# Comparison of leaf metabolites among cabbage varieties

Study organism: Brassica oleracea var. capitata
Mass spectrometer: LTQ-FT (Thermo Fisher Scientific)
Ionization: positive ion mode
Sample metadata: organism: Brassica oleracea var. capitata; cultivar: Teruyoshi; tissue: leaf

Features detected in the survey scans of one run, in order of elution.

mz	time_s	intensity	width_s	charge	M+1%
611.277	229	4.3e3	12	-	-
267.945	229	3.5e3	20	-	-
611.310	229	2.0e3	18	-	-
311.001	231	3.7e4	22	-	-
380.032	231	1.6e4	25	-	-
810.341	231	1.4e4	8	-	-
540.612	231	1.3e4	8	-	-
312.998	231	1.3e4	8	-	-
269.948	231	6.6e3	15	-	-
610.241	231	5.4e3	20	-	-
309.986	231	5.3e3	14	-	-
235.174	231	4.0e3	44	-	-
812.402	231	3.3e3	8	-	-
1107.708	231	2.6e3	17	-	-
267.954	232	2.7e3	14	-	-
608.266	234	4.8e3	34	-	-
1125.602	240	3.0e3	19	-	-
1125.726	241	4.2e3	32	3	137
818.916	243	3.2e4	20	-	-
810.939	243	2.9e4	26	1	16
540.612	243	2.2e4	9	3	119
810.455	243	1.6e4	20	-	-
1120.730	243	9.1e3	18	-	-
1116.058	243	9.0e3	8	-	-
1101.770	243	8.9e3	20	-	-
611.263	243	5.7e3	49	1	36
610.320	243	3.9e3	9	-	-
1233.550	243	3.8e3	18	-	-
609.326	243	3.5e3	33	-	-
580.273	243	3.2e3	14	-	-
625.254	243	2.5e3	17	-	-
312.990	243	1.9e3	12	-	-
309.991	245	3.4e4	32	-	-
1361.765	245	3.2e4	9	-	-
811.376	245	2.5e4	18	-	-
1101.632	245	1.4e4	97	-	-
1080.889	245	8.9e3	14	-	-
609.229	245	7.5e3	8	-	-
811.878	245	7.3e3	18	-	-
309.986	245	6.5e3	8	-	-
818.368	245	4.6e3	20	2	103
1217.606	245	4.5e3	14	-	-
223.530	245	4.1e3	27	-	-
1279.559	245	3.6e3	26	-	-
1218.471	245	3.6e3	29	-	-
1127.694	245	3.5e3	28	-	-
1103.640	245	2.7e3	18	-	-
1114.520	246	6.8e3	13	-	-
818.397	246	5.9e3	12	2	103
1123.719	248	1.6e4	14	-	-
1125.614	248	5.1e3	68	-	-
307.986	248	2.1e3	38	-	-
1103.624	249	2.9e3	14	-	-
843.437	252	2.1e3	29	-	-
1119.728	255	2.0e4	23	-	-
834.411	255	1.6e4	6	2	85
810.956	255	1.4e4	20	-	-
311.988	255	1.3e4	6	-	-
819.418	255	1.3e4	8	-	-
1104.709	255	1.0e4	18	-	-
579.271	255	9.5e3	6	-	-
308.997	255	6.4e3	40	-	-
829.390	255	6.2e3	28	-	-
265.949	255	6.1e3	20	-	-
811.459	255	5.8e3	20	-	-
310.994	255	5.6e3	23	-	-
1124.535	255	4.2e3	33	-	-
1218.611	255	4.0e3	13	-	-
1125.762	255	3.8e3	24	-	-
311.006	255	3.8e3	13	-	-
312.998	257	2.3e4	8	-	-
540.948	257	2.0e4	8	-	-
641.272	257	1.9e4	8	-	-
612.290	257	1.3e4	20	-	-
313.992	257	1.2e4	8	-	-
626.280	257	1.1e4	8	-	-
657.266	257	8.0e3	20	-	-
1217.520	257	7.8e3	16	-	-
609.220	257	7.4e3	14	-	-
608.276	257	6.7e3	8	-	-
611.301	257	5.9e3	20	-	-
1101.557	257	4.6e3	47	1	66
381.036	257	4.6e3	20	-	-
1126.548	257	4.2e3	34	-	-
984.312	257	3.3e3	25	-	-
1123.503	257	2.6e3	11	-	-
1123.795	257	2.4e3	22	-	-
611.277	269	2.9e3	22	-	-
540.613	271	1.6e4	9	-	-
810.340	271	1.6e4	8	2	86
1123.719	271	1.5e4	22	-	-
1362.771	271	8.3e3	15	-	-
309.986	271	5.4e3	19	-	-
821.363	273	2.1e3	20	-	-
1080.890	274	6.0e3	20	-	-
378.043	274	4.3e3	17	-	-
541.281	274	4.2e3	11	-	-
223.536	274	3.0e3	19	-	-
223.531	274	2.2e3	19	-	-
378.030	284	6.7e3	27	-	-
269.948	285	4.5e3	16	-	-
235.186	287	2.0e3	13	-	-
1127.693	291	3.2e3	16	-	-
309.004	293	2.5e4	22	1	10
1103.641	293	2.2e3	36	-	-
265.953	296	3.6e4	16	-	-
810.436	296	3.5e4	6	2	96
609.238	296	3.0e4	5	-	-
810.341	296	2.3e4	6	2	80
1362.266	296	2.3e4	10	-	-
312.998	296	1.9e4	6	-	-
812.420	296	1.8e4	6	-	-
540.947	296	1.7e4	10	-	-
810.454	296	1.6e4	8	-	-
609.230	296	1.1e4	8	-	-
307.989	296	9.7e3	8	-	-
379.038	296	7.3e3	19	-	-
309.986	296	5.9e3	10	-	-
1126.046	296	4.2e3	23	2	72
812.920	296	4.2e3	16	-	-
308.977	296	3.7e3	16	-	-
312.001	296	3.2e3	14	-	-
310.006	296	3.1e3	28	-	-
810.979	296	3.1e3	14	-	-
235.176	298	1.9e4	17	1	11
1080.889	298	6.3e3	8	3	128
223.534	298	3.8e3	34	-	-
1101.616	299	1.1e4	38	-	-
1220.565	299	6.3e3	17	-	-
380.023	299	3.5e3	10	-	-
625.251	299	2.3e3	14	-	-
1119.648	299	2.2e3	16	-	-
1123.717	303	1.5e4	17	-	-
609.221	303	2.2e3	16	-	-
380.039	305	1.2e3	11	-	-
1361.263	309	3.7e4	6	-	-
380.032	309	2.1e4	36	-	-
540.612	309	1.8e4	6	3	105
310.003	309	1.8e4	6	-	-
311.992	309	1.5e4	6	-	-
1101.632	309	1.5e4	28	-	-
834.408	309	1.4e4	6	-	-
307.989	309	9.6e3	11	-	-
810.842	309	9.5e3	11	-	-
811.440	309	9.4e3	9	-	-
1495.750	309	9.4e3	11	-	-
1102.618	309	9.3e3	22	-	-
1101.768	309	8.2e3	8	-	-
611.263	309	7.9e3	6	-	-
269.948	309	7.2e3	7	-	-
236.180	309	5.6e3	9	-	-
1080.220	309	5.4e3	12	3	250
811.456	309	4.9e3	6	-	-
1126.649	309	4.5e3	9	-	-
611.310	309	3.9e3	11	-	-
309.008	309	3.7e3	22	-	-
609.325	309	3.4e3	13	-	-
308.977	309	3.1e3	24	-	-
1361.673	309	2.8e3	17	-	-
609.208	309	2.3e3	13	-	-
376.034	310	6.7e3	22	-	-
1107.709	310	3.4e3	13	-	-
818.871	310	3.4e3	31	-	-
1125.760	312	2.3e3	28	-	-
378.035	317	3.7e4	11	-	-
1280.560	317	2.2e3	27	-	-
1101.616	320	6.6e3	11	-	-
829.390	320	2.6e3	18	-	-
1127.693	320	2.3e3	16	-	-
1217.643	321	1.7e3	30	-	-
550.828	323	2.4e3	15	-	-
1115.486	325	1.2e3	18	-	-
236.186	326	3.2e3	17	-	-
309.004	328	2.6e4	17	-	-
236.184	330	2.8e4	21	-	-
311.001	330	2.6e4	19	-	-
313.992	330	4.6e3	22	-	-
986.307	332	3.0e3	33	-	-
223.533	332	2.2e3	9	-	-
265.954	337	1.9e4	24	-	-
610.274	339	1.5e4	27	-	-
1101.618	339	1.1e4	8	-	-
313.991	339	4.6e3	8	-	-
1360.824	339	2.7e3	15	-	-
984.312	341	3.4e3	51	-	-
1125.762	342	2.4e3	38	-	-
1141.660	345	5.8e3	216	-	-
609.238	347	3.5e4	7	-	-
610.259	347	3.3e4	9	-	-
1360.762	347	3.2e4	7	2	138
380.032	347	2.5e4	9	-	-
834.910	347	2.0e4	7	-	-
1114.555	347	1.7e4	7	2	142
641.271	347	1.5e4	9	-	-
269.948	347	1.5e4	7	-	-
1102.637	347	1.2e4	16	-	-
609.229	347	1.1e4	7	-	-
313.992	347	1.1e4	7	-	-
1081.223	347	1.0e4	6	-	-
311.988	347	9.6e3	7	-	-
